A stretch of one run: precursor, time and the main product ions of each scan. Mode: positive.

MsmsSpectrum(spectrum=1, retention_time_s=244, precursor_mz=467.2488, msms={83.087: 425, 87.047: 450, 103.067: 569, 117.092: 534, 129.093: 381, 133.083: 415, 139.048: 435, 177.124: 450, 232.019: 534, 239.155: 870, 241.104: 410, 251.124: 964, 265.146: 747, 277.854: 420, 283.894: 589, 286.869: 396, 293.014: 638, 297.183: 405, 307.085: 415, 309.130: 445, 321.127: 440, 333.079: 465, 378.197: 534, 385.734: 712, 387.285: 391, 446.858: 529, 447.068: 430, 465.244: 999})

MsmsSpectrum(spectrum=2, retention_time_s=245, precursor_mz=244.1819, msms={148.116: 46, 163.145: 201, 171.027: 55, 181.156: 87, 190.160: 58, 208.179: 140, 209.165: 67, 219.064: 56, 221.112: 43, 226.180: 999, 227.186: 124})

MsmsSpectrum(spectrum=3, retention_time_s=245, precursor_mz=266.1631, msms={121.100: 558, 166.070: 117, 173.011: 428, 184.073: 110, 186.924: 694, 209.081: 402, 236.098: 117, 241.989: 999, 248.954: 441, 249.228: 480})

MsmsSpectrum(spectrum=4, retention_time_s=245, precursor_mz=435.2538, msms={111.081: 608, 117.092: 634, 133.086: 999, 147.102: 423, 163.079: 717, 167.083: 435, 168.108: 423, 213.134: 659, 215.140: 634, 223.131: 807, 274.113: 531, 280.070: 544, 283.901: 551, 310.906: 493, 321.148: 429, 330.397: 781, 336.195: 544, 359.888: 538, 374.063: 486, 377.247: 506, 379.140: 435, 395.195: 500, 403.199: 730, 404.883: 448, 416.134: 486, 417.281: 813, 427.885: 826, 433.256: 838})

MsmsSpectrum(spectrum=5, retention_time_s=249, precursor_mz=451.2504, msms={79.056: 525, 87.082: 402, 103.080: 379, 118.068: 461, 161.117: 406, 196.118: 484, 235.123: 557, 257.130: 383, 268.125: 379, 277.101: 383, 287.084: 360, 307.154: 383, 309.165: 406, 310.242: 543, 312.130: 360, 315.054: 397, 319.180: 420, 320.194: 456, 321.213: 443, 332.184: 461, 335.190: 685, 355.148: 456, 364.211: 365, 373.177: 584, 379.702: 493, 419.252: 525, 440.143: 397, 449.245: 999})

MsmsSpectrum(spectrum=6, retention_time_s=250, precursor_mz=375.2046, msms={99.040: 229, 103.079: 999, 123.121: 401, 147.105: 333, 165.044: 265, 175.042: 408, 177.112: 355, 181.048: 297, 195.107: 319, 207.161: 301, 221.139: 351, 225.109: 290, 231.085: 372, 235.879: 297, 249.100: 179, 281.175: 229, 287.235: 272, 292.159: 222, 299.124: 179, 321.212: 304, 327.104: 294, 331.213: 330, 331.378: 355, 345.097: 193, 352.077: 347, 366.999: 269, 373.197: 226, 373.236: 365})

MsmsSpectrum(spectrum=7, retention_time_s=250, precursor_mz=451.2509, msms={87.048: 303, 100.079: 258, 117.091: 494, 129.086: 209, 147.097: 179, 159.113: 189, 166.054: 161, 166.091: 226, 177.114: 355, 183.098: 323, 222.118: 164, 254.008: 159, 254.076: 161, 273.147: 246, 293.125: 211, 294.911: 194, 309.167: 326, 326.201: 171, 329.068: 159, 333.085: 176, 333.160: 201, 333.217: 206, 334.160: 214, 354.081: 204, 381.847: 166, 391.223: 171, 411.310: 156, 449.254: 999})

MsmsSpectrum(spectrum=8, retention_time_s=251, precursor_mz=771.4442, msms={103.075: 489, 121.066: 505, 133.023: 408, 166.081: 526, 221.137: 483, 272.092: 526, 277.105: 467, 327.227: 414, 329.217: 559, 333.147: 494, 350.104: 473, 353.224: 451, 367.129: 435, 385.136: 446, 443.200: 446, 465.157: 704, 465.688: 510, 470.266: 435, 475.659: 548, 476.141: 457, 503.163: 612, 651.211: 763, 652.712: 586, 708.365: 575, 752.461: 999, 767.489: 688, 768.525: 988, 768.581: 424})

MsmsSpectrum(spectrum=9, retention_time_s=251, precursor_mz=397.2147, msms={91.053: 543, 103.073: 970, 133.082: 872, 139.118: 375, 155.105: 369, 173.130: 352, 175.097: 421, 178.168: 514, 215.113: 525, 216.097: 496, 233.067: 392, 237.113: 416, 241.942: 785, 263.103: 404, 267.153: 398, 269.081: 739, 277.143: 439, 309.123: 687, 311.083: 358, 323.209: 468, 337.155: 421, 361.230: 358, 362.036: 375, 377.224: 387, 388.224: 543, 394.725: 404, 395.212: 999, 395.282: 381})

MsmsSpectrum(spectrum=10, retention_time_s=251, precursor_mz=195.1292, msms={93.067: 313, 111.043: 240, 133.085: 244, 136.066: 252, 158.970: 381, 162.059: 438, 168.030: 42, 172.966: 389, 176.983: 999, 177.026: 149})

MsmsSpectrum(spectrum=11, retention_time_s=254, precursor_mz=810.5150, msms={133.084: 494, 175.095: 483, 177.056: 423, 179.080: 478, 193.074: 511, 205.087: 456, 209.076: 532, 314.085: 489, 338.926: 610, 352.714: 434, 363.144: 434, 413.823: 654, 426.109: 450, 429.171: 434, 435.274: 450, 437.007: 445, 460.242: 730, 502.241: 428, 538.113: 505, 646.847: 582, 697.701: 505, 697.908: 791, 780.052: 445, 781.284: 719, 804.751: 999, 808.258: 719, 808.480: 560, 808.790: 588})

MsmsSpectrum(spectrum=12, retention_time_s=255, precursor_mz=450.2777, msms={89.060: 406, 103.074: 999, 117.092: 237, 119.102: 137, 133.085: 678, 147.103: 425, 161.118: 378, 162.104: 104, 163.107: 106, 165.108: 117, 175.133: 119, 178.115: 171, 191.129: 273, 207.129: 105, 260.913: 174, 273.090: 138, 275.141: 113, 280.202: 116, 297.199: 112, 335.181: 122, 337.085: 126, 351.690: 113, 370.154: 107, 375.171: 118, 375.219: 109, 448.267: 580, 448.778: 214, 450.272: 255})

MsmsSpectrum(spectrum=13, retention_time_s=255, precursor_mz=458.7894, msms={75.045: 95, 101.061: 178, 103.075: 999, 104.075: 106, 117.090: 154, 127.115: 104, 133.087: 360, 147.100: 500, 161.117: 264, 169.048: 95, 171.104: 119, 177.108: 109, 191.122: 180, 200.028: 105, 221.143: 199, 222.151: 158, 244.185: 118, 253.164: 183, 268.154: 99, 275.164: 94, 305.129: 109, 355.241: 96, 371.184: 104, 385.235: 104, 433.245: 101, 441.921: 115, 456.139: 96, 457.159: 96})

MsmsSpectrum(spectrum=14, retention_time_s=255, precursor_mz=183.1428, msms={82.064: 180, 88.933: 97, 95.050: 156, 109.066: 152, 111.117: 690, 137.129: 138, 138.126: 999, 139.129: 119, 143.075: 233, 156.127: 166, 157.142: 267, 159.968: 417, 160.969: 202, 162.006: 133, 165.141: 754, 166.141: 324, 177.980: 135, 183.146: 779})

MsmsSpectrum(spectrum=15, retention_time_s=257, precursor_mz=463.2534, msms={103.075: 999, 107.058: 178, 117.093: 234, 131.070: 230, 133.085: 189, 147.103: 233, 155.095: 140, 163.110: 132, 184.084: 157, 193.085: 130, 195.027: 158, 204.070: 131, 219.139: 179, 243.143: 178, 246.143: 125, 290.150: 150, 290.893: 131, 291.904: 135, 302.179: 135, 305.847: 125, 320.870: 168, 327.875: 157, 373.199: 127, 376.161: 136, 413.091: 132, 446.861: 289, 460.766: 384, 461.241: 263})

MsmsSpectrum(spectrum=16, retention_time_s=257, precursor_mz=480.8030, msms={89.057: 150, 99.077: 122, 103.074: 999, 117.091: 567, 133.083: 229, 147.099: 418, 161.116: 209, 165.119: 96, 173.124: 83, 177.112: 198, 180.105: 98, 184.121: 81, 195.106: 154, 227.110: 104, 227.125: 86, 251.081: 93, 253.161: 279, 305.193: 98, 355.243: 88, 406.146: 90, 421.232: 115, 464.888: 90, 479.223: 158, 479.285: 163})

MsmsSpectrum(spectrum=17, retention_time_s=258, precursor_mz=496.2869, msms={89.057: 201, 99.085: 97, 103.074: 999, 107.059: 112, 117.089: 468, 119.090: 97, 133.081: 245, 143.091: 95, 147.102: 591, 158.093: 94, 162.123: 105, 177.109: 86, 184.123: 142, 191.126: 139, 205.137: 114, 217.116: 110, 263.121: 86, 283.182: 89, 309.198: 84, 325.113: 91, 390.864: 84, 421.370: 117, 421.800: 98, 457.273: 103, 477.259: 96, 477.583: 97, 493.281: 99, 494.260: 97})

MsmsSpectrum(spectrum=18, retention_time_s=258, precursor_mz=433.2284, msms={89.059: 411, 103.075: 259, 125.099: 326, 131.104: 238, 140.095: 306, 146.053: 297, 158.067: 261, 159.065: 349, 161.113: 273, 177.108: 229, 181.096: 229, 197.008: 220, 203.128: 279, 209.072: 273, 227.126: 306, 245.136: 999, 245.161: 347, 253.095: 261, 300.159: 288, 320.196: 214, 330.851: 250, 335.187: 256, 367.197: 300, 413.970: 217, 414.902: 264, 415.240: 300, 425.222: 229, 431.264: 226})

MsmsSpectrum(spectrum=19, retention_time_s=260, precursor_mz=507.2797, msms={89.057: 339, 103.075: 999, 117.092: 375, 133.086: 719, 147.098: 243, 155.117: 142, 161.117: 213, 175.111: 259, 177.110: 211, 179.068: 159, 221.134: 170, 227.124: 161, 246.137: 159, 250.208: 147, 279.153: 141, 302.869: 141, 305.182: 142, 366.345: 181, 426.834: 165, 447.229: 161, 460.496: 144, 468.982: 263, 489.484: 159, 498.491: 161, 504.275: 200, 505.280: 515, 505.307: 400, 505.341: 213})

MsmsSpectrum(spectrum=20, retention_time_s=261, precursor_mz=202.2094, msms={133.100: 858, 142.931: 999, 175.098: 500})

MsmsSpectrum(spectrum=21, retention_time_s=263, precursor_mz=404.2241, msms={103.074: 999, 117.089: 477, 127.075: 95, 133.085: 252, 147.102: 209, 151.081: 93, 158.092: 114, 161.118: 129, 170.094: 139, 177.108: 308, 180.103: 199, 191.125: 135, 203.109: 104, 210.115: 116, 213.113: 105, 224.125: 137, 232.160: 104, 239.145: 106, 254.129: 101, 284.186: 98, 309.687: 106, 311.204: 136, 315.170: 127, 382.189: 143, 384.161: 91, 401.735: 207})

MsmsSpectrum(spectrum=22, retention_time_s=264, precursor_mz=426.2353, msms={103.074: 999, 117.094: 357, 129.092: 223, 133.086: 334, 147.101: 407, 161.119: 135, 177.114: 323, 180.103: 157, 187.111: 116, 191.128: 268, 209.128: 166, 221.072: 121, 224.154: 116, 244.162: 133, 253.150: 246, 271.150: 147, 282.247: 122, 297.186: 136, 306.202: 330, 307.206: 143, 329.195: 165, 361.183: 158, 366.388: 134, 403.138: 113, 403.222: 162, 423.746: 664, 424.263: 124, 424.311: 390})

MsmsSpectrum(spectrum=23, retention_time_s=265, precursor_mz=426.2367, msms={87.044: 187, 89.057: 149, 103.073: 999, 133.086: 313, 147.096: 109, 161.118: 149, 165.112: 105, 175.127: 128, 177.111: 426, 178.117: 84, 191.133: 108, 197.094: 96, 199.128: 90, 202.118: 94, 209.134: 128, 213.115: 88, 224.130: 107, 237.173: 103, 246.142: 83, 247.086: 110, 306.108: 107, 306.201: 186, 343.684: 92, 359.203: 198, 423.744: 181, 423.777: 89, 424.243: 137, 424.304: 305})

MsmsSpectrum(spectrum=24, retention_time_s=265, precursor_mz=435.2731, msms={85.064: 115, 89.061: 374, 103.074: 999, 104.077: 151, 111.079: 86, 117.088: 107, 131.073: 130, 133.084: 329, 147.101: 504, 161.124: 85, 171.110: 98, 175.127: 94, 177.112: 467, 191.131: 109, 202.113: 87, 221.081: 81, 224.134: 92, 235.154: 140, 253.152: 91, 299.676: 81, 314.841: 81, 336.135: 78, 399.257: 103, 400.264: 87, 415.263: 87, 433.260: 370, 433.766: 168, 435.273: 357})

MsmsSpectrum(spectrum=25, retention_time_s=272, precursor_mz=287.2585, msms={226.216: 999, 227.217: 196, 269.023: 45, 270.241: 135, 271.173: 64})

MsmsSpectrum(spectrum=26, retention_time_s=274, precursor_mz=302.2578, msms={200.200: 71, 226.215: 119, 236.238: 217, 237.230: 51, 248.235: 64, 249.216: 61, 264.231: 165, 266.246: 999, 267.248: 198, 268.260: 76, 284.256: 437, 285.061: 48, 285.259: 84})

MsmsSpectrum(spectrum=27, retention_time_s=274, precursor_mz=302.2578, msms={183.174: 101, 200.197: 44, 226.218: 81, 234.221: 63, 236.236: 264, 246.220: 41, 248.248: 51, 264.229: 86, 266.247: 999, 267.250: 188, 284.257: 222})

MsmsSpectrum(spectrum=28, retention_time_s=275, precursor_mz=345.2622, msms={226.216: 999, 227.221: 217, 343.207: 88})

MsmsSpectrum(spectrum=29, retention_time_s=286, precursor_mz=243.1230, msms={190.064: 384, 225.772: 154, 234.121: 867, 235.116: 966, 240.020: 999})

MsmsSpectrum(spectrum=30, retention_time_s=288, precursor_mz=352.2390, msms={123.077: 856, 184.057: 923, 203.028: 789, 209.142: 751, 216.115: 789, 226.017: 704, 226.130: 704, 228.961: 485, 242.945: 628, 247.086: 609, 247.130: 514, 281.923: 999, 290.217: 523, 295.159: 571, 296.929: 561, 299.095: 866, 305.105: 628, 309.092: 504, 328.898: 990, 331.212: 685, 333.170: 618, 334.232: 419, 335.120: 942, 335.204: 590, 336.141: 999, 346.005: 343, 350.186: 932, 350.225: 799})

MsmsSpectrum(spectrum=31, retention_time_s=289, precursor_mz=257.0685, msms={83.048: 633, 174.071: 740, 211.204: 482, 213.092: 999, 219.052: 446, 253.943: 640})

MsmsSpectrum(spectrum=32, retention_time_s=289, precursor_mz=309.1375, msms={116.986: 559, 128.066: 496, 133.066: 503, 133.102: 894, 147.080: 517, 150.065: 796, 162.066: 678, 167.103: 692, 171.083: 468, 172.047: 768, 179.088: 636, 181.068: 461, 187.076: 671, 188.076: 454, 193.101: 398, 194.042: 531, 206.104: 461, 221.139: 475, 229.085: 377, 235.079: 999, 249.124: 454, 250.105: 573, 252.923: 804, 254.875: 370, 259.049: 447, 267.101: 503, 281.919: 733, 290.902: 838})

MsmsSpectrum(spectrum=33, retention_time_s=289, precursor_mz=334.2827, msms={95.087: 123, 98.060: 110, 121.100: 105, 167.069: 198, 181.006: 85, 200.133: 99, 202.111: 89, 205.126: 87, 209.080: 67, 210.122: 124, 233.227: 212, 236.230: 148, 242.123: 158, 242.905: 211, 247.084: 110, 250.252: 130, 252.275: 91, 262.249: 149, 270.917: 166, 280.263: 126, 297.859: 53, 298.285: 67, 301.074: 115, 304.141: 116, 316.198: 85, 316.285: 999, 317.288: 295, 320.901: 101})

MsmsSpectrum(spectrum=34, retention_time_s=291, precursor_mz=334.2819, msms={132.097: 410, 141.947: 235, 151.085: 444, 167.069: 510, 225.040: 265, 227.196: 459, 228.202: 405, 230.930: 105, 233.225: 370, 235.101: 380, 240.053: 335, 250.264: 270, 254.093: 260, 265.110: 405, 269.242: 405, 280.269: 400, 281.271: 295, 292.896: 320, 293.145: 205, 316.289: 749, 317.285: 360, 317.921: 205, 318.214: 489, 326.066: 285, 332.223: 410, 332.274: 999})

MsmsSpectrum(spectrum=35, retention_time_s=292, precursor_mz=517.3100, msms={87.041: 61, 89.058: 297, 101.057: 81, 103.074: 999, 117.090: 508, 118.094: 44, 131.071: 64, 131.105: 95, 133.085: 527, 134.090: 89, 147.101: 553, 161.117: 267, 165.100: 51, 173.099: 45, 175.137: 53, 177.112: 356, 179.124: 44, 180.102: 43, 191.127: 288, 205.139: 60, 221.138: 85, 235.152: 138, 253.157: 63, 279.179: 62, 341.216: 57, 433.240: 47, 515.283: 50, 515.776: 53})

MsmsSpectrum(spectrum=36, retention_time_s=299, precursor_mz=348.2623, msms={183.171: 75, 195.071: 102, 199.119: 115, 227.201: 999, 228.207: 154, 245.871: 155, 248.164: 135, 256.261: 67, 273.891: 102, 278.889: 56, 278.921: 107, 287.216: 77, 289.133: 73, 289.178: 96, 290.144: 168, 290.988: 157, 305.024: 88, 307.895: 92, 308.910: 101, 313.199: 73, 322.688: 116, 326.912: 123, 333.298: 70, 339.268: 42})

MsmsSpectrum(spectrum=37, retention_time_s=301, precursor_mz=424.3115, msms={103.075: 679, 116.015: 625, 117.087: 999, 133.055: 710, 157.119: 625, 175.134: 859, 177.088: 648, 193.154: 687, 210.120: 570, 211.143: 593, 220.930: 593, 233.179: 625, 239.194: 718, 243.156: 710, 260.101: 788, 265.077: 757, 273.845: 710, 285.170: 601, 312.151: 648, 315.207: 586, 328.364: 757, 351.163: 694, 368.860: 890, 374.857: 757, 406.859: 812, 407.956: 804, 409.301: 890, 421.916: 890})

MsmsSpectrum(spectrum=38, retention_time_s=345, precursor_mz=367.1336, msms={153.005: 71, 192.874: 71, 215.098: 90, 223.138: 90, 225.151: 309, 227.143: 94, 228.897: 94, 239.135: 194, 241.142: 160, 243.164: 78, 245.168: 79, 259.168: 288, 261.171: 208, 262.172: 71, 269.177: 182, 273.102: 69, 279.185: 373, 287.188: 999, 288.191: 89, 305.196: 627, 321.169: 68, 323.215: 82, 331.205: 91, 349.143: 107, 351.140: 88, 352.220: 83, 361.078: 66, 365.151: 91})

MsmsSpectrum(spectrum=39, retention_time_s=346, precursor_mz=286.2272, msms={104.069: 999, 105.072: 45, 268.224: 241})

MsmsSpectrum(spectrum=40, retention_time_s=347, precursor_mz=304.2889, msms={91.057: 149, 173.084: 139, 212.235: 999, 249.070: 107, 253.077: 171})

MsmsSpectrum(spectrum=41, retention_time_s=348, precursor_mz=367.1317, msms={100.993: 237, 159.019: 206, 173.098: 250, 182.986: 388, 221.104: 215, 223.141: 226, 225.147: 308, 241.147: 429, 243.161: 283, 252.124: 286, 261.177: 476, 269.176: 333, 279.188: 289, 280.924: 234, 287.191: 958, 289.215: 256, 305.197: 999, 306.214: 239, 322.312: 198, 323.206: 339, 330.195: 253, 344.874: 206, 347.193: 336, 349.130: 550, 351.237: 314, 351.280: 289, 365.197: 366, 365.278: 517})

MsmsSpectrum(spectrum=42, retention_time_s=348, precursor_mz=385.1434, msms={132.961: 46, 159.138: 41, 171.101: 44, 175.140: 65, 225.153: 97, 241.144: 59, 243.164: 154, 244.165: 58, 259.158: 155, 261.177: 174, 269.197: 55, 287.188: 236, 287.244: 47, 288.190: 91, 296.290: 48, 296.323: 63, 305.199: 270, 306.203: 71, 349.135: 132, 349.187: 47, 350.150: 106, 367.146: 999, 368.148: 183, 369.151: 53, 383.184: 53})

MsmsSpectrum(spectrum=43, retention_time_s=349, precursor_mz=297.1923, msms={91.058: 999, 101.057: 203, 139.111: 533, 193.805: 220, 259.086: 660, 270.931: 601, 273.099: 533, 277.138: 728, 277.224: 542, 278.894: 449, 279.167: 694, 279.239: 576, 280.901: 728, 287.912: 745})

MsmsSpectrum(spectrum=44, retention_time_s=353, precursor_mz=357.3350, msms={296.295: 999, 297.295: 231})

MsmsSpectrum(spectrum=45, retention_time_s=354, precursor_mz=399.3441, msms={296.296: 999, 297.295: 289})

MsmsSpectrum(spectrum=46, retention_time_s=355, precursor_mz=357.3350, msms={107.069: 154, 296.294: 999, 297.297: 207})

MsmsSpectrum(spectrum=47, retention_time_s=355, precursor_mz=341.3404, msms={105.030: 63, 163.075: 360, 296.294: 999, 297.296: 195})

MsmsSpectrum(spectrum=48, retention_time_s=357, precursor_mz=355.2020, msms={107.070: 999, 108.072: 43, 187.026: 91, 275.256: 120, 296.292: 502, 297.297: 49})

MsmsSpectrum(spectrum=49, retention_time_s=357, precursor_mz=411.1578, msms={173.042: 113, 214.046: 124, 221.150: 105, 223.132: 190, 225.153: 223, 241.146: 338, 242.161: 141, 243.164: 394, 259.160: 184, 261.170: 233, 269.178: 267, 279.186: 140, 287.186: 564, 295.178: 140, 306.193: 108, 313.199: 273, 319.818: 125, 331.215: 999, 331.249: 100, 332.216: 270, 333.229: 227, 349.221: 302, 360.009: 117, 380.188: 129, 393.163: 692, 394.177: 164, 395.155: 147, 395.191: 151})

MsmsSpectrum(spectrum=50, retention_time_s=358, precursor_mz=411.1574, msms={107.087: 148, 173.080: 132, 217.072: 140, 223.137: 149, 225.148: 368, 237.123: 130, 241.152: 374, 243.159: 390, 244.165: 199, 259.158: 337, 261.173: 525, 269.181: 123, 272.833: 134, 277.125: 127, 277.174: 138, 287.189: 658, 305.205: 183, 306.198: 148, 313.200: 190, 314.210: 134, 329.200: 155, 331.213: 999, 332.228: 225, 349.223: 563, 393.164: 807, 393.356: 156, 394.158: 303, 402.287: 142})

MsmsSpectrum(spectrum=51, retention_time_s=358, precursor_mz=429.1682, msms={133.088: 151, 165.088: 132, 189.125: 143, 225.153: 314, 228.277: 187, 241.150: 263, 243.161: 394, 261.170: 215, 269.162: 162, 274.886: 143, 277.154: 157, 287.189: 157, 295.172: 130, 309.998: 141, 324.329: 130, 331.217: 386, 332.210: 198, 364.322: 136, 385.185: 135, 391.864: 143, 393.166: 478, 394.166: 226, 404.800: 132, 411.171: 999, 412.356: 132, 413.175: 168, 421.250: 179, 427.276: 246})

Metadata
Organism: Homo sapiens
Mass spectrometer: maXis
Study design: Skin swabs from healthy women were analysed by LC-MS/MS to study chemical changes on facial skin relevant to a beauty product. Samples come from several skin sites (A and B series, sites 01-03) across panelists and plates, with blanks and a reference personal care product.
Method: C18 reverse phase, ESI positive, maXis
Clinical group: healthy
Material: facial skin swab
Extract: ethanol-water 1:1
Dataset: Shiseido skin samples
